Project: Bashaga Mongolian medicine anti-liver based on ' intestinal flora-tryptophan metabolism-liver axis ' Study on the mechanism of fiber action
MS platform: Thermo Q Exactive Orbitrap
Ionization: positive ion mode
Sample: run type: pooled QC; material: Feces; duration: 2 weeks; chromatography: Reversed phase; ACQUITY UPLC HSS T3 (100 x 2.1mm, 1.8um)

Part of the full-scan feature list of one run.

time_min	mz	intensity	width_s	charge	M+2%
9.52	411.2872	4.9e5	11	-	-
9.52	508.3768	4.2e5	9	-	-
9.52	511.1294	3.9e5	9	-	-
9.52	165.1276	3.0e5	27	-	-
9.52	573.3024	2.8e5	19	-	-
9.52	461.3627	2.1e5	57	-	-
9.52	514.3221	1.9e5	40	-	-
9.52	487.3408	1.5e5	19	-	-
9.56	322.2740	1.9e6	8	-	-
9.56	379.2846	1.9e6	8	-	-
9.56	531.3497	7.6e5	12	-	-
9.56	200.2452	6.5e5	34	-	-
9.56	335.2581	5.6e5	6	-	-
9.56	464.2844	4.9e5	17	-	-
9.56	499.3763	4.1e5	17	-	-
9.56	500.3433	3.6e5	31	-	-
9.56	591.4614	3.3e5	11	-	-
9.56	499.3408	3.2e5	21	-	-
9.56	595.2847	3.2e5	19	-	-
9.56	647.4488	3.0e5	15	-	-
9.56	645.4311	1.9e5	19	-	-
9.59	409.3468	2.2e6	9	1	-
9.59	313.2526	2.2e6	6	-	-
9.59	457.3676	2.1e6	9	-	-
9.59	203.1796	2.0e6	9	-	-
9.59	403.3362	1.6e6	6	-	-
9.59	201.1639	1.4e6	13	-	-
9.59	189.1639	1.4e6	13	-	-
9.59	195.1747	1.2e6	6	-	-
9.59	231.1745	1.1e6	13	-	-
9.59	149.1327	1.1e6	15	-	-
9.59	177.1640	1.1e6	9	-	-
9.59	215.1795	1.0e6	6	-	-
9.59	259.2057	1.0e6	6	-	-
9.59	459.3455	1.0e6	15	-	-
9.59	205.1589	9.7e5	6	-	-
9.59	187.1484	8.6e5	6	-	-
9.59	555.2929	7.8e5	23	1	-
9.59	217.1953	7.6e5	11	-	-
9.59	233.1901	7.3e5	15	-	-
9.59	133.1014	6.9e5	19	-	-
9.59	147.1170	6.0e5	15	-	-
9.59	193.1589	6.0e5	13	-	-
9.59	173.1327	5.6e5	9	-	-
9.59	119.0859	5.1e5	11	-	-
9.59	159.1170	5.0e5	9	-	-
9.59	139.1119	4.6e5	11	-	-
9.59	255.2107	4.6e5	13	-	-
9.59	285.2214	4.6e5	9	-	-
9.59	145.1013	4.5e5	11	-	-
9.59	833.4803	4.5e5	30	-	-
9.59	295.2421	4.4e5	11	-	-
9.59	221.1902	4.3e5	21	-	-
9.59	627.4234	3.8e5	17	1	-
9.59	629.4745	3.7e5	23	1	-
9.59	201.2352	3.4e5	34	-	-
9.59	151.1119	3.4e5	17	-	-
9.63	269.2476	1.4e6	13	-	-
9.63	512.5042	1.1e6	11	1	-
9.63	441.3370	1.1e6	17	1	-
9.63	631.4547	1.1e6	17	1	-
9.63	357.2788	8.8e5	11	-	-
9.63	487.3242	8.6e5	11	-	-
9.63	407.3316	6.8e5	11	-	-
9.63	629.4395	6.5e5	19	1	-
9.63	485.3244	6.1e5	13	-	-
9.63	405.2997	4.4e5	23	-	-
9.63	261.2216	4.0e5	19	-	-
9.63	559.3970	3.1e5	9	-	-
9.63	659.4488	2.5e5	19	-	-
9.63	855.4595	2.2e5	19	-	-
9.63	395.3311	2.2e5	36	-	-
9.67	335.1517	2.0e6	9	-	-
9.67	495.3447	5.6e5	17	1	-
9.67	110.5221	5.4e5	11	-	-
9.67	413.3051	4.9e5	11	-	-
9.70	443.2981	1.7e6	9	-	-
9.70	423.2896	1.4e6	7	-	-
9.70	663.4807	1.4e6	13	1	-
9.70	417.2436	1.4e6	26	2	-
9.70	267.2684	1.4e6	13	-	-
9.70	441.2996	1.2e6	11	-	-
9.70	385.3467	9.3e5	11	-	-
9.70	440.2923	8.2e5	7	-	-
9.70	326.2692	3.7e5	11	-	-
9.70	435.4443	2.4e5	19	-	-
9.70	445.2775	2.3e5	21	-	-
9.70	507.3688	1.9e5	30	-	-
9.70	445.3679	1.6e5	34	-	-
9.74	427.3033	2.2e6	9	-	-
9.74	633.4701	1.6e6	9	-	-
9.74	471.3466	9.0e5	11	-	-
9.74	179.1433	7.0e5	11	-	-
9.74	352.3210	5.3e5	15	-	-
9.74	295.2269	5.3e5	21	-	-
9.74	510.3922	5.0e5	13	-	-
9.74	490.3092	4.5e5	40	-	-
9.74	227.1212	4.5e5	7	-	-
9.74	181.1589	2.5e5	15	-	-
9.74	340.2850	2.5e5	9	-	-
9.74	179.1797	2.4e5	13	-	-
9.77	291.2319	1.8e6	11	-	-
9.77	165.0913	6.7e5	11	-	-
9.77	374.3030	5.3e5	9	-	-
9.77	130.1541	4.2e5	36	-	-
9.77	177.1275	3.9e5	9	-	-
9.77	605.3141	1.7e5	25	-	-
9.77	354.3001	1.6e5	11	-	-
9.81	399.2718	2.1e6	9	-	-
9.81	455.3502	1.9e6	11	1	-
9.81	415.3573	1.6e6	9	1	-
9.81	367.2820	1.3e6	6	-	-
9.81	423.3260	1.3e6	11	-	-
9.81	367.1893	6.6e5	13	-	-
9.81	132.0353	5.3e5	31	-	-
9.81	433.3678	3.2e5	15	-	-
9.81	413.3765	2.3e5	19	-	-
9.84	497.3604	1.7e6	10	1	-
9.84	602.4326	1.6e6	9	-	-
9.84	425.3051	8.5e5	9	-	-
9.84	504.3777	7.0e5	6	-	-
9.84	151.0755	4.4e5	9	-	-
9.84	445.1206	4.3e5	6	-	-
9.84	324.2898	2.7e5	13	-	-
9.84	458.3711	2.6e5	8	-	-
9.84	225.1851	2.3e5	15	-	-
9.84	243.0025	2.3e5	28	-	-
9.84	360.2277	2.2e5	48	-	-
9.84	186.2219	1.7e5	19	-	-
9.84	587.4294	1.6e5	25	-	-
9.88	464.2901	2.0e6	8	1	-
9.88	443.3155	1.8e6	8	-	-
9.88	294.2794	1.6e6	10	-	-
9.88	446.2644	1.4e6	25	2	-
9.88	191.1068	8.5e5	8	-	-
9.88	411.3263	6.5e5	10	-	-
9.88	479.2773	6.3e5	8	-	-
9.88	342.3004	5.2e5	12	-	-
9.88	453.3345	5.2e5	37	-	-
9.88	453.2616	4.8e5	17	-	-
9.88	205.1225	4.4e5	21	-	-
9.88	299.2583	4.2e5	21	-	-
9.88	365.2688	4.2e5	10	-	-
9.88	435.2507	3.5e5	19	-	-
9.88	199.1695	3.3e5	15	-	-
9.88	185.1539	2.5e5	13	-	-
9.88	286.9064	2.4e5	50	-	-
9.88	293.2840	2.4e5	8	-	-
9.88	543.3515	2.3e5	8	-	-
9.92	409.3466	2.4e6	8	-	-
9.92	350.2902	1.5e6	8	-	-
9.92	355.2456	1.4e6	8	-	-
9.92	333.2634	6.1e5	8	-	-
9.92	493.2542	3.7e5	25	-	-
9.92	471.2725	2.4e5	17	-	-
9.92	892.5241	2.3e5	17	-	-
9.92	670.3646	2.1e5	28	-	-
9.92	124.0396	2.0e5	19	-	-
9.92	102.0344	1.6e5	17	-	-
9.92	443.1836	1.5e5	15	-	-
9.95	451.3184	8.7e5	10	-	-
9.95	380.3159	5.3e5	8	-	-
9.95	325.9373	1.7e5	23	-	-
9.98	425.3416	2.3e6	8	-	-
9.98	470.3369	1.7e6	6	1	-
9.98	443.3521	1.4e6	8	-	-
9.98	200.2275	1.2e6	30	-	-
9.98	485.3242	1.0e6	8	-	-
9.98	407.3311	7.9e5	8	-	-
9.98	429.3366	7.9e5	17	1	-
9.98	431.3524	3.9e5	17	-	-
9.98	282.9105	3.2e5	34	-	-
9.98	490.8109	2.2e5	25	-	-
9.98	122.0716	1.8e5	17	-	-
9.98	646.4999	1.6e5	19	-	-
10.02	336.2897	1.9e6	6	-	-
10.02	385.1672	9.9e5	6	-	-
10.02	397.3468	8.9e5	9	-	-
10.02	891.5211	3.7e5	23	-	-
10.02	489.2311	2.3e5	25	-	-
10.02	482.4056	1.6e5	8	-	-
10.02	288.2169	1.6e5	15	-	-
10.05	440.2893	1.3e6	9	-	-
10.05	165.0913	7.6e5	6	-	-
10.05	397.3831	6.7e5	32	1	-
10.05	303.2319	6.4e5	11	-	-
10.05	284.9109	6.2e5	50	-	-
10.05	130.1639	3.5e5	53	-	-
10.05	572.3947	2.9e5	9	-	-
10.05	573.3172	1.8e5	15	-	-
10.05	143.9591	1.7e5	19	-	-
10.05	603.3654	1.6e5	9	-	-
10.09	378.3346	1.0e6	9	-	-
10.09	415.3210	9.1e5	11	-	-
10.09	469.3295	9.0e5	11	-	-
10.09	114.0170	8.4e5	60	-	-
10.09	600.4156	8.1e5	6	-	-
10.09	203.9713	4.8e5	63	-	-
10.09	307.2270	4.2e5	6	-	-
10.09	195.9939	3.3e5	11	-	-
